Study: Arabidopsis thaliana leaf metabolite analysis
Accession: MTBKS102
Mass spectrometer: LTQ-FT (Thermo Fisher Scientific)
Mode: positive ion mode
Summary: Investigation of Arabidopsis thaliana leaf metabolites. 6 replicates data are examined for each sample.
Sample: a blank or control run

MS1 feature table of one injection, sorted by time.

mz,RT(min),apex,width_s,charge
810.365,1.96,5.9e3,12,-
307.996,1.96,5.3e3,19,-
819.416,1.97,9.2e3,5,-
1361.265,2.04,8.4e3,8,-
1118.725,2.07,1.0e4,18,-
830.393,2.10,1.5e4,46,-
570.827,2.10,1.4e4,28,-
811.893,2.13,4.2e3,17,-
611.271,2.14,2.6e3,10,-
553.931,2.21,1.5e4,18,-
608.269,2.21,1.4e4,10,-
819.417,2.21,8.0e3,16,-
609.248,2.21,7.2e3,5,-
224.945,2.21,6.7e3,13,-
397.213,2.21,6.5e3,5,-
810.467,2.21,4.9e3,12,1
1185.652,2.22,9.7e3,24,-
1120.674,2.22,8.2e3,5,2
609.315,2.22,6.2e3,10,-
810.871,2.22,5.0e3,12,-
1361.262,2.24,9.7e3,5,-
609.311,2.24,5.4e3,16,-
553.249,2.24,5.2e3,10,-
811.007,2.24,3.5e3,9,-
1239.540,2.25,6.3e3,5,-
609.333,2.25,3.1e3,5,-
612.290,2.27,5.8e3,15,-
1101.794,2.27,2.7e3,10,-
235.181,2.32,7.8e3,11,-
830.895,2.32,4.2e3,12,-
1255.512,2.33,6.4e3,10,-
626.345,2.35,8.4e3,20,-
814.990,2.35,6.3e3,10,-
816.988,2.35,5.8e3,12,-
309.993,2.35,4.7e3,22,-
310.000,2.36,1.3e4,8,-
307.996,2.40,4.5e3,15,-
1139.596,2.41,5.7e3,8,-
269.948,2.44,6.6e3,8,-
608.268,2.46,9.8e3,6,-
1126.689,2.46,7.4e3,17,-
1121.172,2.47,1.5e4,25,-
1255.508,2.47,8.2e3,6,-
1118.722,2.52,1.1e4,6,-
819.414,2.60,1.0e4,10,-
821.407,2.60,9.6e3,31,-
1121.674,2.65,1.2e4,16,-
1123.626,2.66,1.0e4,16,-
1103.651,2.69,7.0e3,9,-
1102.797,2.73,5.5e3,8,-
224.945,2.75,3.8e3,5,-
282.003,2.77,1.1e4,4,-
1123.732,2.77,7.0e3,4,-
235.181,2.79,6.5e3,10,-
821.910,2.79,4.9e3,7,-
1120.672,2.84,1.4e4,25,-
1124.627,2.84,6.8e3,9,-
1118.723,2.85,8.8e3,9,-
810.468,2.85,4.3e3,10,-
625.277,2.86,7.1e3,5,-
830.392,2.90,1.3e4,20,-
308.003,2.91,8.4e3,5,-
307.996,2.91,6.3e3,26,-
610.252,2.96,6.5e3,3,-
309.004,3.00,1.1e4,24,-
609.314,3.00,5.1e3,11,-
1118.723,3.05,1.1e4,11,-
1185.649,3.05,1.0e4,13,-
1126.690,3.05,8.0e3,11,-
819.416,3.05,6.7e3,10,-
953.430,3.10,1.7e4,5,-
1124.720,3.10,8.6e3,6,-
810.967,3.10,8.1e3,9,-
821.909,3.11,7.1e3,9,-
309.004,3.14,1.2e4,18,-
830.392,3.14,1.0e4,5,-
1087.680,3.22,4.5e3,9,-
307.996,3.22,4.5e3,9,-
810.871,3.25,5.3e3,7,-
830.393,3.26,1.3e4,11,-
608.269,3.26,1.1e4,18,-
811.391,3.26,9.6e3,60,-
310.000,3.28,1.1e4,6,-
819.416,3.28,9.7e3,9,-
553.931,3.30,1.6e4,29,-
1124.628,3.31,6.3e3,11,-
1103.650,3.33,8.8e3,23,-
818.984,3.33,4.9e3,8,-
811.889,3.34,5.5e3,10,-
267.951,3.36,1.9e4,8,-
812.424,3.36,1.2e4,7,-
269.948,3.36,9.7e3,9,-
821.407,3.36,8.9e3,9,2
282.003,3.36,7.8e3,9,-
611.271,3.36,3.8e3,8,-
265.954,3.38,1.8e4,11,-
830.892,3.38,4.8e3,9,-
609.315,3.39,6.5e3,9,-
1119.726,3.44,8.5e3,8,-
1126.696,3.46,6.4e3,13,-
810.363,3.47,5.6e3,27,-
810.343,3.47,5.1e3,9,-
819.417,3.50,7.1e3,9,-
553.931,3.52,1.5e4,19,-
609.313,3.53,6.7e3,7,-
609.164,3.53,5.3e3,8,-
308.003,3.55,1.2e4,9,-
608.269,3.56,1.3e4,9,-
1124.630,3.56,5.7e3,7,-
626.345,3.60,1.1e4,7,-
1255.512,3.63,7.2e3,8,-
812.423,3.66,1.4e4,20,-
953.423,3.68,1.8e4,8,-
830.392,3.68,1.5e4,32,-
307.997,3.68,7.8e3,11,-
309.004,3.69,1.2e4,20,-
1118.722,3.72,1.7e4,6,-
1141.660,3.72,1.3e4,25,-
1185.649,3.73,1.2e4,7,-
265.954,3.75,1.9e4,7,-
608.268,3.77,9.7e3,5,-
1126.690,3.78,1.0e4,7,-
808.407,3.83,1.8e4,41,-
810.469,3.83,1.5e4,7,-
809.410,3.93,1.1e4,7,-
269.948,3.93,9.2e3,21,-
553.931,3.96,1.3e4,9,-
609.325,3.99,5.3e3,7,-
309.004,4.00,1.4e4,23,-
1361.764,4.02,1.3e4,12,-
609.204,4.02,4.2e3,9,-
570.827,4.16,1.7e4,9,-
811.389,4.16,8.7e3,15,-
397.212,4.16,6.1e3,8,-
609.251,4.16,5.3e3,7,-
224.945,4.18,5.7e3,7,-
267.951,4.20,1.8e4,10,-
625.276,4.20,7.1e3,15,-
311.996,4.21,1.5e4,8,-
311.001,4.21,1.3e4,14,-
1121.172,4.21,1.2e4,17,-
821.908,4.21,7.1e3,10,-
222.948,4.21,5.6e3,5,-
1139.597,4.23,4.6e3,7,-
1103.651,4.26,5.3e3,20,-
553.931,4.29,1.8e4,16,-
1118.720,4.34,1.6e4,14,-
830.392,4.34,1.5e4,17,-
1124.628,4.34,1.2e4,6,-
1120.672,4.34,1.0e4,5,-
810.465,4.38,7.1e3,9,-
269.948,4.44,1.1e4,36,-
1360.757,4.44,7.1e3,8,2
1124.631,4.48,5.8e3,15,-
1120.672,4.55,8.4e3,17,-
609.249,4.62,6.7e3,18,-
1186.655,4.63,7.0e3,8,-
1119.730,4.63,5.9e3,10,-
811.893,4.63,4.6e3,9,-
611.273,4.63,3.1e3,8,-
953.433,4.65,1.2e4,5,-
612.291,4.65,7.9e3,5,-
1256.518,4.65,5.3e3,9,-
609.338,4.65,4.6e3,8,-
607.250,4.65,4.2e3,9,-
1123.807,4.65,3.9e3,10,-
1118.723,4.68,8.2e3,8,-
553.931,4.71,1.8e4,26,-
1121.172,4.71,1.4e4,31,-
570.828,4.71,1.3e4,19,-
810.863,4.75,6.5e3,12,-
810.337,4.75,4.1e3,8,-
812.423,4.76,1.3e4,33,-
609.312,4.76,7.8e3,26,-
626.345,4.78,8.9e3,12,-
821.409,4.78,6.3e3,10,-
1126.689,4.79,1.0e4,24,-
821.910,4.79,1.0e4,12,-
1361.765,4.81,7.5e3,12,-
224.945,4.85,8.1e3,12,-
1256.510,4.87,7.8e3,4,-
1102.648,4.92,1.9e4,23,-
1121.675,4.92,1.4e4,17,-
811.390,4.92,1.0e4,6,-
609.340,4.93,6.9e3,7,-
284.018,5.10,1.1e4,22,-
282.021,5.12,9.6e3,8,-
249.206,5.13,1.3e4,8,-
1124.627,5.16,6.6e3,11,-
376.041,5.20,1.1e4,7,-
810.888,5.20,7.5e3,6,-
236.183,5.21,6.3e3,12,-
308.003,5.23,1.1e4,8,-
609.264,5.23,8.3e3,6,-
235.184,5.26,4.4e3,10,-
271.188,5.37,1.3e4,25,-
377.041,5.46,9.1e3,6,-
235.178,5.48,1.3e4,14,-
379.038,5.48,7.6e3,12,-
1146.754,5.49,6.0e3,29,-
